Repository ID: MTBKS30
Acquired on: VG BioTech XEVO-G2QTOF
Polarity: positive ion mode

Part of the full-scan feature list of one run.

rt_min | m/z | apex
0.10 | 159.969 | 4.0e2
0.10 | 184.988 | 3.2e2
0.11 | 159.964 | 3.4e2
0.16 | 159.968 | 4.7e2
0.18 | 182.985 | 7.2e2
0.18 | 159.970 | 3.1e2
0.19 | 139.963 | 3.1e2
0.20 | 159.966 | 4.3e2
0.20 | 163.940 | 4.1e2
0.23 | 128.947 | 3.6e2
0.23 | 163.938 | 3.5e2
0.23 | 163.941 | 3.6e2
0.24 | 113.964 | 5.3e2
0.26 | 118.946 | 3.1e2
0.27 | 159.964 | 3.3e2
0.29 | 143.959 | 4.2e2
0.31 | 143.963 | 3.5e2
0.33 | 182.989 | 3.3e2
0.36 | 143.961 | 4.2e2
0.37 | 113.964 | 5.3e2
0.38 | 117.934 | 4.9e2
0.40 | 184.986 | 4.7e2
0.41 | 163.941 | 4.1e2
0.41 | 143.958 | 4.0e2
0.42 | 159.967 | 3.3e2
0.42 | 182.985 | 7.5e2
0.44 | 159.970 | 3.3e2
0.45 | 118.941 | 5.1e2
0.46 | 159.967 | 3.7e2
0.48 | 117.934 | 3.4e2
0.48 | 163.941 | 4.3e2
0.49 | 182.984 | 6.5e2
0.50 | 142.962 | 3.1e2
0.51 | 143.957 | 3.2e2
0.52 | 118.943 | 4.4e2
0.53 | 182.986 | 4.6e2
0.56 | 143.959 | 3.8e2
0.56 | 159.969 | 3.2e2
0.57 | 117.934 | 3.2e2
0.57 | 184.984 | 3.8e2
0.57 | 113.961 | 3.8e2
0.58 | 159.964 | 3.6e2
0.64 | 182.985 | 6.0e2
0.64 | 143.958 | 4.4e2
0.67 | 163.940 | 5.1e2
0.67 | 118.943 | 4.6e2
0.67 | 159.966 | 3.3e2
0.67 | 182.984 | 4.3e2
0.68 | 117.936 | 3.4e2
0.69 | 163.943 | 3.5e2
0.71 | 255.940 | 3.2e2
0.71 | 231.915 | 3.5e2
0.71 | 107.003 | 4.2e2
0.72 | 232.924 | 3.7e2
0.72 | 288.949 | 3.1e2
0.72 | 68.983 | 5.9e2
0.72 | 227.988 | 5.7e2
0.73 | 265.017 | 6.0e2
0.73 | 356.928 | 4.3e2
0.73 | 499.922 | 3.5e2
0.73 | 228.972 | 6.5e2
0.73 | 157.015 | 6.2e2
0.73 | 315.947 | 3.6e2
0.73 | 309.974 | 3.3e2
0.73 | 272.947 | 3.3e2
0.73 | 385.933 | 8.9e2
0.73 | 220.983 | 7.0e2
0.73 | 525.899 | 5.2e2
0.73 | 525.911 | 9.0e2
0.73 | 639.901 | 8.3e2
0.73 | 243.002 | 6.3e2
0.73 | 413.924 | 5.0e2
0.73 | 496.893 | 3.3e2
0.73 | 498.902 | 7.7e2
0.73 | 243.996 | 6.6e2
0.73 | 453.907 | 4.2e2
0.73 | 470.923 | 3.3e2
0.73 | 610.900 | 3.2e2
0.74 | 87.994 | 9.0e2
0.74 | 614.883 | 3.4e2
0.74 | 298.940 | 6.1e2
0.74 | 158.012 | 5.7e2
0.74 | 582.905 | 5.0e2
0.74 | 160.991 | 4.3e2
0.74 | 123.041 | 3.3e2
0.74 | 610.890 | 8.3e2
0.74 | 288.959 | 7.8e2
0.74 | 271.948 | 6.8e2
0.74 | 754.866 | 6.5e2
0.74 | 413.871 | 5.8e2
0.74 | 413.918 | 5.0e2
0.74 | 868.831 | 4.6e2
0.74 | 469.919 | 4.3e2
0.74 | 100.024 | 4.2e2
0.74 | 698.871 | 3.6e2
0.74 | 498.909 | 8.4e2
0.74 | 287.960 | 5.7e2
0.74 | 613.883 | 5.1e2
0.74 | 726.877 | 3.3e2
0.74 | 582.894 | 8.4e2
0.74 | 356.927 | 7.7e2
0.74 | 497.909 | 7.1e2
0.74 | 527.899 | 6.9e2
0.74 | 355.933 | 5.6e2
0.75 | 643.878 | 9.0e2
0.75 | 450.903 | 8.2e2
0.75 | 354.935 | 7.8e2
0.75 | 611.894 | 7.7e2
0.75 | 244.000 | 7.3e2
0.75 | 413.877 | 5.0e2
0.75 | 469.912 | 4.6e2
0.75 | 315.954 | 4.3e2
0.75 | 812.860 | 3.3e2
0.75 | 725.878 | 3.2e2
0.75 | 740.873 | 3.2e2
0.75 | 451.888 | 3.2e2
0.75 | 267.010 | 3.1e2
0.75 | 451.905 | 6.2e2
0.75 | 582.884 | 5.1e2
0.75 | 228.969 | 6.5e2
0.75 | 499.908 | 4.7e2
0.75 | 453.902 | 4.1e2
0.75 | 755.862 | 4.1e2
0.75 | 869.837 | 3.4e2
0.75 | 496.909 | 8.9e2
0.75 | 82.014 | 8.4e2
0.75 | 242.999 | 6.6e2
0.75 | 240.953 | 5.4e2
0.75 | 263.935 | 4.5e2
0.75 | 425.960 | 3.6e2
0.75 | 840.853 | 3.5e2
0.75 | 500.903 | 3.3e2
0.75 | 527.904 | 5.7e2
0.75 | 297.941 | 4.6e2
0.75 | 614.893 | 4.3e2
0.75 | 870.856 | 4.3e2
0.75 | 160.994 | 4.2e2
0.75 | 423.947 | 4.1e2
0.75 | 414.877 | 3.7e2
0.75 | 454.898 | 3.6e2
0.75 | 94.545 | 3.4e2
0.75 | 240.914 | 3.4e2
0.76 | 265.016 | 8.2e2
0.76 | 468.912 | 6.6e2
0.76 | 242.913 | 3.2e2
0.76 | 586.884 | 3.1e2
0.76 | 583.898 | 7.6e2
0.76 | 204.965 | 6.9e2
0.76 | 66.019 | 6.6e2
0.76 | 356.932 | 5.7e2
0.76 | 697.872 | 4.0e2
0.76 | 95.043 | 3.4e2
0.76 | 154.037 | 3.2e2
0.76 | 724.852 | 3.2e2
0.76 | 871.837 | 3.1e2
0.76 | 316.950 | 5.7e2
0.76 | 470.912 | 5.1e2
0.76 | 644.878 | 4.9e2
0.76 | 528.902 | 4.2e2
0.76 | 243.002 | 7.1e2
0.76 | 584.893 | 6.6e2
0.76 | 452.900 | 6.0e2
0.76 | 272.944 | 5.7e2
0.76 | 113.009 | 4.3e2
0.76 | 497.915 | 5.0e2
0.76 | 414.922 | 3.8e2
0.76 | 613.891 | 5.3e2
0.76 | 355.931 | 3.9e2
0.77 | 149.952 | 4.4e2
0.77 | 219.983 | 6.9e2
0.77 | 298.942 | 5.8e2
0.77 | 243.997 | 5.1e2
0.77 | 451.898 | 4.9e2
0.77 | 255.940 | 3.6e2
0.77 | 297.939 | 3.6e2
0.77 | 315.951 | 3.2e2
0.77 | 411.921 | 8.8e2
0.77 | 314.953 | 7.7e2
0.77 | 227.985 | 4.8e2
0.77 | 68.979 | 3.9e2
0.77 | 413.863 | 3.2e2
0.77 | 240.918 | 4.3e2
0.77 | 157.013 | 4.1e2
0.77 | 470.907 | 3.7e2
0.78 | 612.894 | 4.9e2
0.78 | 115.990 | 4.7e2
0.78 | 303.965 | 3.3e2
0.78 | 129.138 | 3.9e2
0.79 | 266.921 | 3.6e2
0.79 | 435.841 | 3.2e2
0.79 | 520.823 | 6.3e2
0.79 | 217.986 | 3.6e2
0.79 | 519.806 | 5.3e2
0.79 | 604.764 | 5.4e2
0.79 | 686.738 | 3.1e2
0.80 | 658.716 | 7.2e2
0.80 | 324.867 | 6.4e2
0.80 | 742.672 | 5.5e2
0.80 | 910.587 | 3.8e2
0.80 | 994.574 | 3.7e2
